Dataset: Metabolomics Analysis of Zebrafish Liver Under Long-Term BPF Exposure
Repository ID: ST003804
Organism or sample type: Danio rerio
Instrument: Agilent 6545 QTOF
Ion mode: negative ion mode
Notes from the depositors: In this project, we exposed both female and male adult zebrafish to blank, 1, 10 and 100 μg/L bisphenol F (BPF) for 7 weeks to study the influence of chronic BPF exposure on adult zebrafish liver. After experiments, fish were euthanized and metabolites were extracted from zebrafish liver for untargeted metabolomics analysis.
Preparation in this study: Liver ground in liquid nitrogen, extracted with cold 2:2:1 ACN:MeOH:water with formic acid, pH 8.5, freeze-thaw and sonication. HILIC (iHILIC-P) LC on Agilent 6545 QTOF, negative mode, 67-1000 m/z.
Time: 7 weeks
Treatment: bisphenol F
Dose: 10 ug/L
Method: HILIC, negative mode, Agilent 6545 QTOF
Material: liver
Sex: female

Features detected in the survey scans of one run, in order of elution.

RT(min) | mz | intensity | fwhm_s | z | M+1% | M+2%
0.20 | 491.0 | 3.6e2 | 26 | - | - | -
0.22 | 325.0 | 2.6e2 | 8 | - | - | -
0.32 | 495.0 | 2.8e2 | 8 | - | - | -
0.32 | 265.0 | 2.7e2 | 6 | - | - | -
0.34 | 196.0 | 2.6e2 | 9 | - | - | -
0.62 | 240.9 | 3.7e2 | 4 | - | - | -
0.64 | 136.0 | 4.1e2 | 18 | - | - | -
0.67 | 93.0 | 4.2e2 | 26 | - | - | -
0.69 | 101.0 | 4.3e2 | 18 | - | - | -
0.69 | 150.0 | 3.6e2 | 16 | - | - | -
0.69 | 101.0 | 3.4e2 | 8 | - | - | -
0.75 | 154.9 | 4.0e2 | 12 | - | - | -
0.75 | 343.1 | 3.5e2 | 10 | - | - | -
0.77 | 210.9 | 2.9e2 | 9 | - | - | -
0.77 | 238.1 | 2.5e2 | 20 | - | - | -
0.78 | 485.1 | 3.9e2 | 13 | - | - | -
0.80 | 256.2 | 3.1e2 | 12 | - | - | -
0.83 | 272.9 | 3.1e2 | 10 | - | - | -
0.92 | 481.3 | 4.0e2 | 5 | - | - | -
0.93 | 383.4 | 4.3e2 | 4 | - | - | -
0.93 | 355.3 | 4.2e2 | 4 | - | - | -
0.93 | 418.3 | 4.1e2 | 5 | - | - | -
0.95 | 481.3 | 4.4e2 | 5 | - | - | -
0.95 | 381.3 | 3.4e2 | 4 | - | - | -
0.97 | 871.5 | 4.4e2 | 5 | - | - | -
0.97 | 125.9 | 4.2e2 | 11 | - | - | -
0.98 | 299.3 | 4.0e2 | 4 | - | - | -
0.98 | 966.0 | 2.4e2 | 8 | - | - | -
1.00 | 685.5 | 3.7e2 | 4 | - | - | -
1.02 | 297.3 | 4.3e2 | 6 | - | - | -
1.02 | 266.6 | 3.6e2 | 6 | - | - | -
1.05 | 750.5 | 3.2e2 | 4 | - | - | -
1.33 | 184.1 | 4.2e2 | 15 | - | - | -
1.33 | 215.1 | 4.2e2 | 8 | - | - | -
1.35 | 101.0 | 3.4e2 | 9 | - | - | -
1.35 | 147.0 | 2.9e2 | 6 | - | - | -
1.37 | 214.0 | 4.1e2 | 5 | - | - | -
1.50 | 105.9 | 3.9e2 | 27 | - | - | -
1.58 | 75.0 | 3.8e2 | 11 | - | - | -
1.58 | 92.0 | 3.5e2 | 9 | - | - | -
1.63 | 121.0 | 2.5e2 | 5 | - | - | -
1.65 | 129.1 | 2.3e2 | 8 | - | - | -
1.66 | 258.9 | 4.4e2 | 11 | - | - | -
1.68 | 844.6 | 3.8e2 | 9 | - | - | -
1.70 | 842.5 | 3.0e2 | 6 | - | - | -
1.70 | 848.6 | 2.7e2 | 8 | - | - | -
1.71 | 239.1 | 4.2e2 | 26 | - | - | -
1.71 | 764.5 | 4.1e2 | 8 | - | - | -
1.71 | 890.5 | 3.7e2 | 10 | - | - | -
1.71 | 883.5 | 3.4e2 | 8 | - | - | -
1.71 | 834.5 | 3.1e2 | 9 | - | - | -
1.71 | 69.0 | 3.0e2 | 10 | - | - | -
1.73 | 150.0 | 4.3e2 | 61 | - | - | -
1.75 | 198.0 | 3.9e2 | 4 | - | - | -
1.76 | 804.6 | 4.0e2 | 8 | - | - | -
1.76 | 819.6 | 3.9e2 | 9 | - | - | -
1.76 | 381.2 | 3.9e2 | 9 | - | - | -
1.76 | 827.2 | 2.9e2 | 8 | - | - | -
1.78 | 966.0 | 3.2e2 | 43 | - | - | -
1.85 | 530.3 | 3.9e2 | 9 | - | - | -
1.86 | 578.3 | 4.1e2 | 5 | - | - | -
1.90 | 81.0 | 3.9e2 | 20 | - | - | -
1.91 | 105.9 | 2.7e2 | 7 | - | - | -
2.01 | 93.0 | 4.3e2 | 115 | - | - | -
2.04 | 284.3 | 3.5e2 | 43 | - | - | -
2.04 | 171.1 | 2.9e2 | 7 | - | - | -
2.06 | 229.0 | 4.0e2 | 8 | - | - | -
2.06 | 83.0 | 2.6e2 | 5 | - | - | -
2.08 | 231.6 | 3.6e2 | 6 | - | - | -
2.14 | 175.0 | 4.1e2 | 7 | - | - | -
2.14 | 195.9 | 2.8e2 | 4 | - | - | -
2.16 | 89.0 | 3.1e2 | 12 | - | - | -
2.19 | 219.1 | 3.4e2 | 8 | - | - | -
2.21 | 267.0 | 4.2e2 | 6 | - | - | -
2.21 | 323.1 | 3.2e2 | 4 | - | - | -
2.23 | 125.9 | 3.5e2 | 23 | - | - | -
2.28 | 256.2 | 4.1e2 | 4 | - | - | -
2.28 | 339.2 | 3.4e2 | 29 | - | - | -
2.29 | 100.0 | 3.6e2 | 7 | - | - | -
2.29 | 485.1 | 3.0e2 | 23 | - | - | -
2.34 | 238.1 | 3.1e2 | 19 | - | - | -
2.36 | 101.0 | 4.1e2 | 17 | - | - | -
2.36 | 256.2 | 3.0e2 | 7 | - | - | -
2.39 | 232.9 | 3.6e2 | 16 | - | - | -
2.39 | 239.1 | 3.3e2 | 19 | - | - | -
2.41 | 171.1 | 2.9e2 | 5 | - | - | -
2.53 | 189.0 | 4.3e2 | 9 | - | - | -
2.56 | 236.0 | 4.0e2 | 13 | - | - | -
2.63 | 150.0 | 3.1e2 | 24 | - | - | -
2.64 | 101.1 | 4.4e2 | 15 | - | - | -
2.64 | 237.1 | 3.4e2 | 8 | - | - | -
2.66 | 105.9 | 2.6e2 | 15 | - | - | -
2.67 | 125.9 | 2.4e2 | 9 | - | - | -
2.69 | 254.0 | 3.3e2 | 15 | - | - | -
2.74 | 101.0 | 3.9e2 | 8 | - | - | -
2.77 | 81.0 | 2.6e2 | 6 | - | - | -
2.79 | 149.0 | 4.3e2 | 10 | - | - | -
2.79 | 329.1 | 2.9e2 | 4 | - | - | -
2.82 | 101.0 | 4.0e2 | 124 | - | - | -
2.84 | 258.9 | 4.2e2 | 70 | - | - | -
2.86 | 266.1 | 4.1e2 | 9 | - | - | -
2.86 | 395.0 | 3.4e2 | 9 | - | - | -
2.87 | 144.0 | 4.1e2 | 15 | - | - | -
2.87 | 239.1 | 3.5e2 | 8 | - | - | -
2.94 | 71.0 | 3.4e2 | 21 | - | - | -
2.96 | 235.0 | 4.1e2 | 10 | - | - | -
2.99 | 256.2 | 3.6e2 | 43 | - | - | -
3.01 | 208.9 | 3.4e2 | 23 | - | - | -
3.01 | 150.0 | 3.1e2 | 9 | - | - | -
3.02 | 297.2 | 3.7e2 | 46 | - | - | -
3.04 | 85.0 | 3.0e2 | 8 | - | - | -
3.07 | 154.9 | 3.6e2 | 12 | - | - | -
3.14 | 198.0 | 3.5e2 | 8 | - | - | -
3.16 | 171.1 | 2.7e2 | 10 | - | - | -
3.17 | 305.0 | 3.8e2 | 11 | - | - | -
3.19 | 243.1 | 3.8e2 | 6 | - | - | -
3.19 | 85.0 | 3.0e2 | 5 | - | - | -
3.19 | 284.3 | 2.5e2 | 7 | - | - | -
3.21 | 101.1 | 4.2e2 | 76 | - | - | -
3.21 | 180.0 | 3.1e2 | 14 | - | - | -
3.26 | 105.9 | 2.6e2 | 23 | - | - | -
3.27 | 187.0 | 3.4e2 | 19 | - | - | -
3.27 | 393.1 | 2.5e2 | 10 | - | - | -
3.29 | 314.1 | 3.3e2 | 11 | - | - | -
3.29 | 389.1 | 3.3e2 | 15 | - | - | -
3.30 | 966.0 | 3.1e2 | 4 | - | - | -
3.32 | 204.0 | 2.8e2 | 10 | - | - | -
3.34 | 359.0 | 2.4e2 | 9 | - | - | -
3.35 | 281.0 | 3.9e2 | 18 | - | - | -
3.35 | 410.1 | 3.3e2 | 14 | - | - | -
3.37 | 376.1 | 3.1e2 | 12 | - | - | -
3.40 | 97.0 | 4.4e2 | 5 | - | - | -
3.42 | 159.0 | 3.7e2 | 17 | - | - | -
3.42 | 171.1 | 2.8e2 | 8 | - | - | -
3.52 | 193.1 | 4.3e2 | 10 | - | - | -
3.52 | 105.9 | 3.0e2 | 12 | - | - | -
3.57 | 81.0 | 3.2e2 | 48 | - | - | -
3.62 | 103.0 | 3.7e2 | 25 | - | - | -
3.64 | 85.0 | 3.5e2 | 11 | - | - | -
3.65 | 966.0 | 3.5e2 | 10 | - | - | -
3.65 | 184.1 | 3.3e2 | 21 | - | - | -
3.69 | 80.0 | 2.9e2 | 9 | - | - | -
3.69 | 232.9 | 2.4e2 | 10 | - | - | -
3.82 | 125.9 | 2.9e2 | 12 | - | - | -
3.89 | 383.0 | 3.5e2 | 7 | - | - | -
3.89 | 154.9 | 3.4e2 | 40 | - | - | -
3.90 | 256.1 | 2.9e2 | 11 | - | - | -
3.97 | 165.1 | 3.6e2 | 15 | - | - | -
4.00 | 361.1 | 3.1e2 | 10 | - | - | -
4.00 | 105.9 | 2.8e2 | 8 | - | - | -
4.05 | 134.1 | 3.4e2 | 5 | - | - | -
4.12 | 125.9 | 3.0e2 | 9 | - | - | -
4.17 | 141.0 | 3.0e2 | 13 | - | - | -
4.18 | 188.1 | 4.2e2 | 11 | - | - | -
4.20 | 89.0 | 4.1e2 | 12 | - | - | -
4.22 | 184.1 | 2.4e2 | 10 | - | - | -
4.30 | 105.9 | 3.1e2 | 7 | - | - | -
4.33 | 446.1 | 3.7e2 | 10 | - | - | -
4.33 | 136.0 | 3.2e2 | 16 | - | - | -
4.35 | 524.7 | 3.6e2 | 4 | - | - | -
4.35 | 514.7 | 3.5e2 | 4 | - | - | -
4.35 | 501.7 | 3.4e2 | 6 | - | - | -
4.38 | 560.9 | 4.1e2 | 178 | - | - | -
4.40 | 256.1 | 4.0e2 | 26 | - | - | -
4.45 | 141.0 | 3.5e2 | 17 | - | - | -
4.48 | 89.0 | 3.2e2 | 12 | - | - | -
4.55 | 313.1 | 3.9e2 | 4 | - | - | -
4.57 | 174.0 | 3.7e2 | 4 | - | - | -
4.60 | 75.0 | 2.5e2 | 6 | - | - | -
4.63 | 102.1 | 3.6e2 | 9 | - | - | -
4.66 | 157.1 | 3.6e2 | 18 | - | - | -
4.71 | 87.0 | 3.1e2 | 17 | - | - | -
4.76 | 143.1 | 4.1e2 | 41 | - | - | -
4.78 | 167.9 | 3.6e2 | 9 | - | - | -
4.80 | 232.9 | 4.3e2 | 11 | - | - | -
4.80 | 337.0 | 3.8e2 | 11 | - | - | -
4.80 | 187.0 | 3.6e2 | 6 | - | - | -
4.81 | 89.0 | 4.1e2 | 10 | - | - | -
4.81 | 169.1 | 3.7e2 | 9 | - | - | -
4.81 | 293.2 | 3.7e2 | 45 | - | - | -
4.88 | 288.9 | 3.1e2 | 8 | - | - | -
4.90 | 330.9 | 2.7e2 | 5 | - | - | -
4.91 | 180.0 | 4.1e2 | 6 | - | - | -
4.93 | 136.9 | 3.8e2 | 7 | - | - | -
4.95 | 312.9 | 4.0e2 | 7 | - | - | -
4.95 | 248.1 | 3.3e2 | 5 | - | - | -
4.96 | 133.0 | 4.3e2 | 18 | - | - | -
5.03 | 140.1 | 4.0e2 | 33 | - | - | -
5.05 | 157.1 | 3.4e2 | 5 | - | - | -
5.06 | 309.0 | 4.0e2 | 6 | - | - | -
5.08 | 292.1 | 4.1e2 | 14 | - | - | -
5.10 | 312.0 | 4.2e2 | 6 | - | - | -
5.11 | 89.0 | 3.8e2 | 18 | - | - | -
5.18 | 157.1 | 3.2e2 | 26 | - | - | -
5.20 | 336.9 | 3.3e2 | 13 | - | - | -
5.21 | 157.1 | 4.3e2 | 32 | - | - | -
5.21 | 305.0 | 3.9e2 | 4 | - | - | -
5.23 | 272.9 | 2.8e2 | 10 | - | - | -
5.24 | 169.1 | 3.9e2 | 27 | - | - | -
5.24 | 81.0 | 3.2e2 | 44 | - | - | -
